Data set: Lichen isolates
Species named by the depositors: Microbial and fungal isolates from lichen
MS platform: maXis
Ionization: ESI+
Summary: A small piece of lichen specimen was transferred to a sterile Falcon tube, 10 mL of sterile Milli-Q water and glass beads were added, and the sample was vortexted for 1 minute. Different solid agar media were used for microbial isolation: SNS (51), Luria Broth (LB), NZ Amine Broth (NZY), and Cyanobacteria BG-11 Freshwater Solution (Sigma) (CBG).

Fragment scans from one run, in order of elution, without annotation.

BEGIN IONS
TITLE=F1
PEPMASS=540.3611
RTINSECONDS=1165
540.3564 999
441.2997 109
265.9675 61
226.9518 43
336.9714 43
442.2955 38
362.9253 34
538.3633 32
337.1505 31
537.0295 31
END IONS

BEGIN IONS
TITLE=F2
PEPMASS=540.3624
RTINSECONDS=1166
540.3580 999
441.2954 53
442.3083 25
135.0067 19
336.9235 19
537.8812 18
265.9668 18
537.5363 16
93.9799 15
471.7112 15
END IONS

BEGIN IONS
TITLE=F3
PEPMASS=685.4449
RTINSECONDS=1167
617.5119 999
549.4848 392
129.9890 311
683.4728 311
661.4232 293
618.5106 279
683.0599 275
279.1636 252
667.7907 252
123.1380 247
END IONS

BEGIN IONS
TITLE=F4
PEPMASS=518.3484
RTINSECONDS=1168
515.3665 999
516.3556 389
516.4956 343
173.0781 279
247.8608 279
421.2297 279
311.9311 273
448.8994 273
451.2032 273
134.0849 267
END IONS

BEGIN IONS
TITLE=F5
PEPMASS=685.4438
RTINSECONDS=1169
617.5156 999
226.9483 462
619.5087 343
540.3517 331
256.9471 325
500.5477 318
157.1242 312
350.8687 306
175.9670 300
618.5164 287
END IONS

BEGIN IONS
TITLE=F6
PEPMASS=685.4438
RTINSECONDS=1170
685.4360 999
226.9468 120
617.5078 87
618.5033 47
430.9212 42
549.4759 34
514.9973 33
243.1243 31
650.4191 30
529.6742 28
END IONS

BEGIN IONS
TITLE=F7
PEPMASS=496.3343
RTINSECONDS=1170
496.3309 999
226.9508 401
494.5658 226
158.9650 222
453.2933 173
455.3150 171
133.0821 115
430.9213 109
275.3232 101
362.9268 95
END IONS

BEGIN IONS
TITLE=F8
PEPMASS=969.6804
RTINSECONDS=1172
969.6696 999
226.9558 422
323.3628 112
302.2141 108
458.4255 103
947.5608 103
358.9091 99
309.2029 97
967.8143 97
307.2310 93
END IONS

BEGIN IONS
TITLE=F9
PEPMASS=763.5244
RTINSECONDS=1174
763.5179 999
226.9493 152
430.9124 108
503.8957 104
761.6141 100
627.1052 97
759.5806 95
495.9390 88
343.9189 86
447.9014 84
END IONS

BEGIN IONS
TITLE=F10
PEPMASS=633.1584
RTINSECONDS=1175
633.1513 999
226.9508 366
631.4438 224
430.9152 160
362.9290 124
158.9650 105
631.1200 83
615.5837 56
394.8493 50
130.9945 47
END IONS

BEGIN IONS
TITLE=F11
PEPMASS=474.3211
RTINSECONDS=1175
474.3173 999
471.3314 113
472.3137 102
363.9048 65
207.2191 64
404.3461 61
472.2514 52
200.9526 51
326.0250 50
427.4061 50
END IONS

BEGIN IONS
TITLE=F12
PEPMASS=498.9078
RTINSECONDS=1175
496.3312 999
496.8325 405
497.3352 246
226.9530 113
362.9289 34
158.9616 29
END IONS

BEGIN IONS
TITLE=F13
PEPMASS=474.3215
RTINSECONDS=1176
474.3178 999
471.3349 35
383.4430 32
197.9641 29
337.1611 29
304.9226 28
367.9815 28
406.9506 27
472.3369 27
352.1955 26
END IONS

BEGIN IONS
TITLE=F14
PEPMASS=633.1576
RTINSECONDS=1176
633.1519 999
631.4350 150
226.9510 140
158.9640 114
631.1187 101
362.9294 95
430.9147 55
631.5881 41
106.8530 33
265.9589 32
END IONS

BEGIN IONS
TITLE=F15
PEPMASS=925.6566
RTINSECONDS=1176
925.6433 999
261.1302 626
226.9506 274
922.0125 271
262.1428 159
924.0280 154
719.8627 121
923.0245 119
503.3197 102
330.9878 97
END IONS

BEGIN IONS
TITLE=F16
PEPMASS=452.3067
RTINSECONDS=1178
452.3037 999
450.3857 109
386.1834 106
435.1960 96
210.0241 90
385.1707 73
441.2958 67
232.1230 66
409.0206 60
410.1847 57
END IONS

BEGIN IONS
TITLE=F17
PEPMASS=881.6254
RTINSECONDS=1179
217.1039 999
881.6183 364
226.9509 102
218.1091 88
218.1894 41
219.1111 33
362.9178 29
566.8920 28
207.9923 27
430.9126 27
END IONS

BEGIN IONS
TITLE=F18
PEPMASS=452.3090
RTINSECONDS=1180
452.3029 999
381.2861 56
181.9529 47
394.2229 46
318.9219 42
383.1071 40
403.2843 36
401.9465 36
141.1282 34
450.2077 34
END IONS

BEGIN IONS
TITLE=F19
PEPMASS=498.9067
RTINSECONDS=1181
226.9515 999
496.3292 340
158.9646 312
496.8329 156
497.3349 128
362.9203 117
455.3168 113
294.9389 102
430.3140 94
497.2644 93
END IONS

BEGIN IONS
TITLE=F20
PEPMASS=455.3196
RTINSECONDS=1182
452.3035 999
452.8048 672
453.3117 350
455.3157 262
453.8086 126
426.3447 69
451.7521 61
453.2424 61
197.0721 58
403.1659 51
END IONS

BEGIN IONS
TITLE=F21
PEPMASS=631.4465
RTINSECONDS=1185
631.4420 999
362.9288 429
430.9153 417
226.9517 410
158.9647 206
498.9050 128
628.3783 83
156.8137 71
527.9044 71
167.8351 70
END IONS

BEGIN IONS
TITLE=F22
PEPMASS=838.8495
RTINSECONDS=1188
173.0773 999
226.9515 591
566.8860 295
430.9106 259
362.9215 236
158.9624 188
634.8783 162
227.9493 123
174.0810 100
498.9104 95
END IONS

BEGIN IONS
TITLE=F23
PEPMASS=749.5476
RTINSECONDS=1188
749.5404 999
685.4344 266
226.9525 152
669.1685 89
216.8006 75
230.9290 72
173.0829 71
414.9455 68
685.5002 65
279.2229 64
END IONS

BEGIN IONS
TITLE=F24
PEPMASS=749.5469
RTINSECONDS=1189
685.4281 999
226.9523 964
745.5784 471
686.4279 465
265.9603 453
617.5007 424
159.9688 349
437.1912 320
420.8858 302
252.8770 279
END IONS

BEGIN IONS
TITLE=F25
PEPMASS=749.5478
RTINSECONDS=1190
749.5369 999
685.4312 119
158.9627 62
226.9483 51
617.5079 48
92.9940 40
638.9014 38
685.5327 36
175.9465 35
159.9590 34
END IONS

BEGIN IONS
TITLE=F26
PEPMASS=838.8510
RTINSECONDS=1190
173.0779 999
226.9511 721
566.8956 268
702.8672 163
430.9172 161
294.9353 119
362.9236 94
158.9657 85
634.8713 64
174.0798 63
END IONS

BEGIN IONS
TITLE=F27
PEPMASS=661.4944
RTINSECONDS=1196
439.2012 999
495.2593 944
362.9401 889
226.9527 834
366.8931 823
551.3303 801
607.3865 713
401.9381 648
274.7680 637
298.9010 604
END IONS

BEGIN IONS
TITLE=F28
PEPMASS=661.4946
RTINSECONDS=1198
495.2601 999
158.9630 539
439.1989 500
591.5001 465
226.9538 443
344.9115 409
235.0944 340
607.3776 340
311.9402 335
628.4227 335
END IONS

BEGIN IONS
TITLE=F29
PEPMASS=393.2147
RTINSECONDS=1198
290.7675 999
281.1054 978
390.3749 875
205.8592 853
301.2626 853
357.0367 853
391.2490 833
243.9374 812
279.1301 791
189.0409 770
END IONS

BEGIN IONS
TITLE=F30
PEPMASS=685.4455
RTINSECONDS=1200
617.5070 999
618.5122 437
226.9509 333
362.9294 298
566.8936 290
197.9775 282
158.9646 267
242.9313 236
404.9356 236
346.9512 205
END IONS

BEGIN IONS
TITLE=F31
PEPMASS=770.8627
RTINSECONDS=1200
226.9514 999
430.9110 367
362.9256 270
634.8741 266
158.9644 221
566.8862 214
498.8972 208
294.9400 105
499.8996 87
227.9582 80
END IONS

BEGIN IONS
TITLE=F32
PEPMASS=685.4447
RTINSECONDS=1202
685.4363 999
226.9509 145
617.5118 112
158.9617 77
617.4516 59
618.5165 57
430.9040 45
566.8848 39
251.1247 36
447.9398 35
END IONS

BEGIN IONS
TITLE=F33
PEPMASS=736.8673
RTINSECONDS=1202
226.9509 999
362.9260 391
430.9161 353
634.8642 200
498.9049 169
265.9757 134
734.4694 132
301.1386 126
363.9406 113
598.4972 110
END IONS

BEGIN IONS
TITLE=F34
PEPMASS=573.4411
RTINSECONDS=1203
573.4329 999
226.9539 163
441.3031 139
433.9253 120
440.1540 104
311.9333 100
507.1341 98
157.8740 96
498.8951 96
371.1569 94
END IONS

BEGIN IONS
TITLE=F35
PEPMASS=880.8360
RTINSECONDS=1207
217.1040 999
226.9531 114
218.1090 112
430.9142 78
702.8494 66
498.9022 64
431.9131 62
566.8849 61
362.9201 49
455.3069 49
END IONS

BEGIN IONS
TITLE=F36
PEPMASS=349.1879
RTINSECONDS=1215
349.1839 999
214.9150 169
285.0336 135
172.0036 113
175.1396 113
250.9428 109
318.1687 109
208.8659 99
265.8809 99
155.9843 97
END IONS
